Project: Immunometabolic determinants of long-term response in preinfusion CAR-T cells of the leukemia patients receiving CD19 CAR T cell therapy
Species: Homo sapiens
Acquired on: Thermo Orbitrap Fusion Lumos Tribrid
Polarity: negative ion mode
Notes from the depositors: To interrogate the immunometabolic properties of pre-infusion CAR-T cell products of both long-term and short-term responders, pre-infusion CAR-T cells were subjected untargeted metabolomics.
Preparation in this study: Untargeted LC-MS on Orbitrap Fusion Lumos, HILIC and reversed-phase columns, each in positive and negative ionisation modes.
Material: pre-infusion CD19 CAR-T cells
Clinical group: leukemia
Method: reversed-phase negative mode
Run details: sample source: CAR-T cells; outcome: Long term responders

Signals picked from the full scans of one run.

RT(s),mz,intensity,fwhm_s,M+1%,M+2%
632,571.0227,6.0e4,7,-,-
632,559.0028,5.9e4,18,-,-
632,443.0337,5.6e4,5,-,-
632,499.0408,5.6e4,7,-,-
632,224.9990,5.2e4,7,-,-
632,515.0524,5.1e4,3,-,-
632,464.9812,5.1e4,3,-,-
632,808.2862,1.4e5,9,-,-
632,242.9876,9.5e4,75,-,-
632,253.0106,7.9e4,106,-,-
632,202.9918,7.7e4,48,-,-
632,625.0130,7.1e4,53,-,-
632,669.0185,6.7e4,8,-,-
632,234.9839,5.4e4,25,-,-
632,317.0236,5.0e4,68,-,-
633,135.0065,5.1e4,20,-,-
634,202.0430,2.7e5,5,-,-
634,597.0564,5.7e4,6,-,-
635,555.0085,1.8e5,54,-,-
635,434.9900,1.5e5,56,-,-
635,594.4127,1.4e5,8,-,-
635,804.5775,1.2e5,7,-,-
635,402.9840,1.1e5,35,-,-
635,607.0230,8.9e4,22,-,-
635,230.9888,8.8e4,16,-,-
635,236.9963,8.2e4,35,-,-
635,577.0325,7.7e4,40,-,-
635,224.9963,7.2e4,38,-,-
635,613.0127,7.2e4,10,-,-
635,219.0055,6.9e4,42,-,-
635,369.0363,6.5e4,75,-,-
635,504.9932,6.2e4,23,-,-
635,725.0440,6.2e4,17,-,-
635,174.9994,5.7e4,27,-,-
635,270.9817,5.6e4,7,-,-
635,503.0344,5.3e4,4,-,-
635,202.0518,2.9e5,11,-,-
635,581.0066,8.0e4,10,-,-
636,202.0740,4.9e4,20,-,-
636,277.0104,4.9e4,14,-,-
637,201.9991,2.0e5,10,-,-
638,202.1119,1.2e5,8,-,-
639,187.9422,5.3e4,3,-,-
639,202.1055,2.0e5,6,-,-
639,201.3519,1.8e5,6,-,-
639,235.0001,8.9e4,143,-,-
639,201.9079,8.2e4,8,-,-
639,581.0253,8.1e4,64,-,-
639,433.0300,6.4e4,8,-,-
639,296.9808,5.1e4,16,-,-
640,201.6858,3.5e5,6,-,-
640,808.2866,1.1e5,4,-,-
640,198.9841,5.3e4,16,-,-
640,633.0003,5.1e4,4,-,-
640,343.1406,1.1e5,15,-,-
641,146.9221,9.3e4,67,-,-
641,599.0151,6.2e4,6,-,-
641,258.9818,5.8e4,11,-,-
641,589.0132,4.9e4,7,-,-
642,202.8094,1.7e5,6,-,-
642,615.0094,1.1e5,43,-,-
642,178.2919,8.1e4,3,-,-
642,493.0306,5.6e4,37,-,-
642,629.0252,1.3e5,41,-,-
642,244.9851,7.1e4,38,-,-
642,431.0329,6.9e4,39,-,-
642,254.9876,6.8e4,18,-,-
642,549.0384,6.8e4,23,-,-
642,802.5624,6.6e4,10,-,-
642,559.0028,6.1e4,18,-,-
642,224.9969,6.0e4,15,-,-
642,639.0306,6.0e4,32,-,-
642,391.0204,5.5e4,15,-,-
642,356.9806,5.5e4,33,-,-
642,647.0522,5.4e4,29,-,-
642,263.0129,5.3e4,5,-,-
642,483.0275,5.2e4,11,-,-
642,380.9806,5.1e4,5,-,-
642,421.0300,5.0e4,12,-,-
642,319.0199,5.0e4,11,-,-
643,202.0452,2.3e5,4,-,-
643,202.0364,2.1e5,6,-,-
643,202.1152,1.3e5,16,-,-
643,202.1268,9.0e4,7,-,-
643,134.9220,5.1e4,16,-,-
643,689.0293,5.9e4,4,-,-
644,174.9995,4.9e4,5,-,-
645,808.3130,2.4e5,25,-,-
645,587.0151,2.1e5,9,-,-
645,597.0191,1.8e5,43,-,-
645,661.0318,1.2e5,30,-,-
645,201.0731,1.2e5,4,-,-
645,617.0258,9.1e4,23,-,-
645,665.0429,8.8e4,12,-,-
645,599.0362,6.9e4,40,-,-
645,234.9840,6.6e4,15,-,-
645,539.0351,6.1e4,4,-,-
645,579.0090,5.9e4,28,-,-
645,476.9807,5.5e4,4,-,-
645,709.0335,5.2e4,5,-,-
645,270.9817,4.8e4,21,-,-
646,585.0193,9.8e4,24,-,-
646,535.0026,9.3e4,31,-,-
646,368.9798,8.0e4,27,-,-
646,292.9861,7.2e4,36,-,-
646,701.0253,6.7e4,6,-,-
646,675.0481,6.6e4,16,-,-
646,344.9810,6.1e4,33,-,-
646,697.0481,5.5e4,7,-,-
646,665.0077,5.5e4,5,-,-
646,462.9847,4.8e4,48,-,-
647,609.0186,7.1e4,38,-,-
647,359.0150,5.0e4,38,-,-
648,118.9271,1.2e5,12,-,-
650,312.8366,7.1e4,85,-,-
650,229.9982,5.1e4,12,-,-
650,101.9339,3.0e5,50,-,-
652,202.4723,3.5e5,2,-,-
652,201.6815,2.9e5,6,-,-
652,202.0415,1.8e5,4,-,-
652,202.1197,1.5e5,5,-,-
652,201.9075,7.8e4,6,-,-
653,645.0215,5.7e4,14,-,-
654,743.0345,6.3e4,5,-,-
654,689.0271,5.5e4,3,-,-
654,697.0473,5.4e4,15,-,-
654,802.5636,5.0e4,6,-,-
654,136.8920,2.4e5,3,-,-
654,202.0368,1.1e5,6,-,-
654,135.8950,7.1e4,2,-,-
654,599.0153,6.9e4,16,-,-
654,715.0388,6.3e4,20,-,-
654,224.9963,6.0e4,20,-,-
654,757.0498,5.9e4,5,-,-
654,543.0288,5.1e4,29,-,-
654,527.0353,4.9e4,6,-,-
655,573.0204,5.4e4,7,-,-
657,667.0240,5.0e4,10,-,-
658,202.4725,3.4e5,3,-,-
658,202.0487,3.1e5,10,-,-
658,523.0220,6.4e4,21,-,-
659,201.9998,1.7e5,12,-,-
659,202.1092,1.7e5,4,-,-
660,202.1024,3.0e5,12,-,-
662,551.0155,5.3e4,13,-,-
663,593.0068,7.9e4,9,-,-
663,657.0206,7.6e4,9,-,-
663,178.2930,5.0e4,7,-,-
663,651.0275,9.8e4,33,-,-
663,683.0331,9.1e4,18,-,-
663,613.0130,8.5e4,32,-,-
663,560.9999,8.2e4,18,-,-
663,392.9809,7.9e4,36,-,-
663,452.9812,7.3e4,15,-,-
663,725.0440,7.0e4,19,-,-
663,635.0164,6.7e4,38,-,-
663,627.0087,6.3e4,8,-,-
663,667.0239,5.7e4,4,-,-
663,454.9779,4.8e4,19,-,-
664,619.0210,1.1e5,12,-,-
664,679.0218,1.1e5,12,-,-
664,775.0399,5.5e4,16,-,-
664,807.0443,5.0e4,5,-,-
664,202.4725,2.3e5,7,-,-
665,645.0205,6.6e4,12,-,-
665,559.0029,6.1e4,25,-,-
665,561.0381,5.9e4,12,-,-
665,536.9994,5.4e4,21,-,-
665,527.0352,4.8e4,7,-,-
665,643.0038,4.8e4,5,-,-
666,118.9271,1.1e5,9,-,-
666,573.0196,5.1e4,9,-,-
666,695.0167,5.1e4,9,-,-
667,202.0370,1.3e5,6,-,-
667,557.0257,5.6e4,12,-,-
668,201.6812,1.4e5,5,-,-
668,254.9875,5.1e4,20,-,-
668,607.0230,5.4e4,15,-,-
668,202.1328,5.1e4,7,-,-
672,394.9784,5.3e4,38,-,-
674,202.0475,2.7e5,14,-,-
674,202.4726,2.6e5,5,-,-
674,201.6818,1.7e5,6,-,-
675,808.2855,1.0e5,12,-,-
675,224.9995,5.7e4,6,-,-
675,663.0114,5.2e4,8,-,-
676,201.9996,1.2e5,8,-,-
676,711.0279,7.4e4,13,-,-
677,118.9270,9.6e4,5,-,-
677,202.1183,7.4e4,6,-,-
677,699.0287,6.9e4,6,-,-
677,599.0159,6.9e4,2,-,-
677,645.0207,6.0e4,11,-,-
677,685.0137,5.2e4,6,-,-
677,401.0233,4.8e4,7,-,-
677,637.0118,1.0e5,14,-,-
677,747.0439,5.3e4,15,-,-
678,725.0429,7.6e4,6,-,-
678,653.0073,5.4e4,7,-,-
678,589.0130,5.0e4,12,-,-
